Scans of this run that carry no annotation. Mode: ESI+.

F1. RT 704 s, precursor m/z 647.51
strong (>30%): 647.45
medium (5-30%): 129.99 158.96 226.95 405.19 423.19 446.97 462.64 535.32 536.33 645.40
weak (<5%): 108.08 149.06 165.01 231.13 259.05 283.12 363.19 378.90 380.92 447.91 449.15

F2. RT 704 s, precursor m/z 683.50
strong (>30%): 683.44
medium (5-30%): 129.99 150.13 158.97 185.11 226.95 303.15 362.93 417.34 459.22 475.38 477.17 613.34 641.51 650.42 680.40 681.40 683.22
weak (<5%): 98.09 151.04 276.95 297.28

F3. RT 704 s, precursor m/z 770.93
strong (>30%): 226.95
medium (5-30%): 158.96 227.95 265.96 294.94 295.97 334.17 362.93 364.93 389.86 430.92 431.91 498.90 566.89 634.88 635.88 702.86 703.51 703.55 704.51 768.54 770.85

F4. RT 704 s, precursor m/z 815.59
strong (>30%): 815.51
medium (5-30%): 158.97 204.16 226.95 242.93 294.94 299.14 362.16 362.92 375.21 381.30 430.92 455.30 476.41 498.90 524.85 619.34 628.53 678.91 744.89 813.45 815.73

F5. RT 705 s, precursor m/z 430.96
strong (>30%): 226.95
medium (5-30%): 158.96 227.96 429.21 429.32
weak (<5%): 149.02 194.38 197.97 265.97 362.94 429.28 431.28

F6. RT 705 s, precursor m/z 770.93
strong (>30%): 158.96 226.95 430.92 498.89 566.89 634.87
medium (5-30%): 156.99 294.94 362.93 366.95 388.85 393.21 427.86 431.92 499.90 591.39 660.40 702.87 703.51 704.52 767.56 770.85

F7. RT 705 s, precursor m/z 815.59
strong (>30%): 815.51
medium (5-30%): 160.03 226.95 239.10 247.10 264.93 267.97 268.96 269.96 294.94 320.87 337.15 340.00 397.07 430.91 433.00 537.91 540.89 552.22 583.96 705.45 753.82

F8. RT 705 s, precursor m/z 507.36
strong (>30%): 507.33
medium (5-30%): 108.08 208.95 230.11 254.28 255.30 256.26 284.29 300.98 304.97 331.19 360.15 373.03 437.24 438.24 460.22 469.33 473.27 492.55 504.29 505.26 507.19

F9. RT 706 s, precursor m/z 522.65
strong (>30%): 522.60
medium (5-30%): 226.95 282.32 481.52 522.31
weak (<5%): 158.97 184.89 184.92 253.88 270.28 271.32 317.91 320.87 386.84 388.85 443.30 456.31 480.50 517.23 519.83 520.84 522.70

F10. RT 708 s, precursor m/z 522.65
strong (>30%): 522.59
medium (5-30%): 388.84 520.58
weak (<5%): 65.45 132.99 164.93 173.58 176.96 265.97 270.31 271.32 318.87 320.86 330.84 398.54 454.23 455.31 494.52 519.57 520.34 522.32 522.47

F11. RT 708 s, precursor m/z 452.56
strong (>30%): 452.52
medium (5-30%): 183.01 228.24 229.28 310.86 340.19 365.13 370.95 393.21 413.27 449.42 452.22 452.27
weak (<5%): 452.46

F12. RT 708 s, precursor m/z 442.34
strong (>30%): 439.25 442.26 442.30
medium (5-30%): 158.97 173.07 209.03 218.39 273.06 281.07 286.30 301.25 315.16 316.16 371.15 371.21 439.29 440.46 440.52 442.34 442.42

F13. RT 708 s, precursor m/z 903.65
strong (>30%): 226.95
medium (5-30%): 158.93 203.08 227.95 228.96 257.16 362.93 410.42 498.90 566.89 566.93 596.99 613.35 622.25 634.88 682.61 702.87 736.83 770.84 791.87 838.83 903.57

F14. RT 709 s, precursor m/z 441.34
strong (>30%): 441.30
medium (5-30%): 189.02 212.30 304.97 315.16 320.62 367.25 371.16 372.15 412.20 438.24 438.51 439.24 439.51 441.16
weak (<5%): 172.01 223.09 239.96 243.59 309.10 320.87 371.20

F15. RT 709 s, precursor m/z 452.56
strong (>30%): 452.52
medium (5-30%): 127.15 158.97 179.07 226.25 226.95 228.26 229.27 256.30 314.98 315.16 322.57 351.14 384.21 387.14 389.11 393.22 413.27 449.30 450.20 452.62
weak (<5%): 437.38

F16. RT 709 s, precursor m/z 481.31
strong (>30%): 481.26
medium (5-30%): 125.13 135.02 141.16 154.06 158.97 172.07 210.04 226.95 243.07 256.26 304.97 308.95 340.04 359.07 373.21 411.72 441.30 442.30 479.26 479.63 481.51

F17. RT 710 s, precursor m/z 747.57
strong (>30%): 251.09 747.50
medium (5-30%): 189.09 205.09 207.10 223.10 226.95 233.09 252.09 269.10 430.92 447.91 575.35 576.35 632.41 683.43 687.48 709.36 744.53 745.84 747.64 747.86

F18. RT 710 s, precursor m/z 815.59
strong (>30%): 226.95 815.51
medium (5-30%): 150.13 151.13 158.97 193.16 221.97 243.95 251.09 338.97 362.93 388.85 403.89 406.96 430.92 472.93 477.95 524.44 745.53 774.81 811.58 813.53

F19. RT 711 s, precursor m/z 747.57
strong (>30%): 251.09 687.46 747.50
medium (5-30%): 122.09 135.08 187.08 205.09 216.14 226.95 252.09 269.10 296.98 403.21 430.91 463.22 575.36 683.45 709.38 744.52 745.54 745.82 747.84

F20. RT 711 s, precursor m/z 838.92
strong (>30%): 226.95 566.89
medium (5-30%): 144.09 158.96 262.21 294.94 299.13 362.93 367.23 422.21 430.92 469.92 498.90 634.87 635.88 702.81 702.87 704.03 770.86 771.49 813.10 838.84

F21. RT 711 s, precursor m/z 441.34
strong (>30%): 441.30
medium (5-30%): 108.08 186.26 197.99 204.09 270.32 340.68 374.94 438.51 438.77 439.25 439.34 439.50 441.26 441.35
weak (<5%): 214.25 298.34 309.00 350.38 396.43 419.21 438.19

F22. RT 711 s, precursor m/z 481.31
strong (>30%): 441.30 481.26
medium (5-30%): 149.02 158.96 171.06 197.97 288.06 359.14 411.33 430.90 438.71 459.31 479.77 481.12 481.52 481.55
weak (<5%): 228.24 442.30 465.33 478.51 479.25 479.32

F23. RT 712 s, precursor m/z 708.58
strong (>30%): 439.20 495.27 496.27 551.33 552.33 663.45 664.46 708.51
medium (5-30%): 184.22 226.95 230.96 265.96 383.14 401.94 497.27 540.30 551.83 553.34 607.39 608.40 664.62 704.79

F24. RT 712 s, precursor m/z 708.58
strong (>30%): 495.27 496.27 551.33 663.45 708.51
medium (5-30%): 158.96 383.14 439.20 440.20 497.27 552.33 607.40 664.46 665.47 705.51
weak (<5%): 608.40 705.49

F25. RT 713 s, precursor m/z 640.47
strong (>30%): 226.95 640.41
medium (5-30%): 132.98 163.73 219.06 232.98 234.08 244.13 282.31 283.27 304.99 367.19 368.82 401.95 454.55 569.32 637.37 638.61 638.67 640.35 640.54 640.58

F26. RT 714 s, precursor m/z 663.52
strong (>30%): 439.20 495.27 607.39 663.45
medium (5-30%): 135.01 158.96 226.96 227.95 294.93 325.13 327.08 328.08 362.93 383.14 440.21 494.21 496.27 497.28 550.38 551.33 552.33 608.39

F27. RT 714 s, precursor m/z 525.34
strong (>30%): 522.60 523.60 525.29
medium (5-30%): 164.94 177.11 182.89 219.12 221.15 226.95 243.24 252.88 265.98 270.32 271.29 271.32 320.86 329.12 377.15 389.89 455.31 525.43 525.58

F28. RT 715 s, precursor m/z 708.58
strong (>30%): 495.27 551.33 663.45 664.46 708.51
medium (5-30%): 383.14 439.20 440.20 496.27 552.33 607.39 608.39 665.46
weak (<5%): 497.27 553.33

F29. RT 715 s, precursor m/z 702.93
strong (>30%): 226.95 362.92 430.91 439.20 495.27 551.33 566.89 607.39 663.45 701.41
medium (5-30%): 158.97 294.70 294.94 307.13 340.17 431.92 498.89 521.50 593.38 686.43 699.40 700.39

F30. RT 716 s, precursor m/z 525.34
strong (>30%): 522.60 523.60 525.29
medium (5-30%): 184.88 210.11 218.92 226.95 247.22 252.87 253.06 261.13 302.04 320.88 325.08 342.19 352.14 409.16 457.32 522.28 523.27 523.37 525.42

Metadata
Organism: Cyanobacteria
Acquired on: maXis
Preparation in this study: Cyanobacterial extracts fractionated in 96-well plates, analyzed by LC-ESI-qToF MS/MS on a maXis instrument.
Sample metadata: method: LC-ESI-qToF MS/MS, maXis
Study: Cyanobacteria
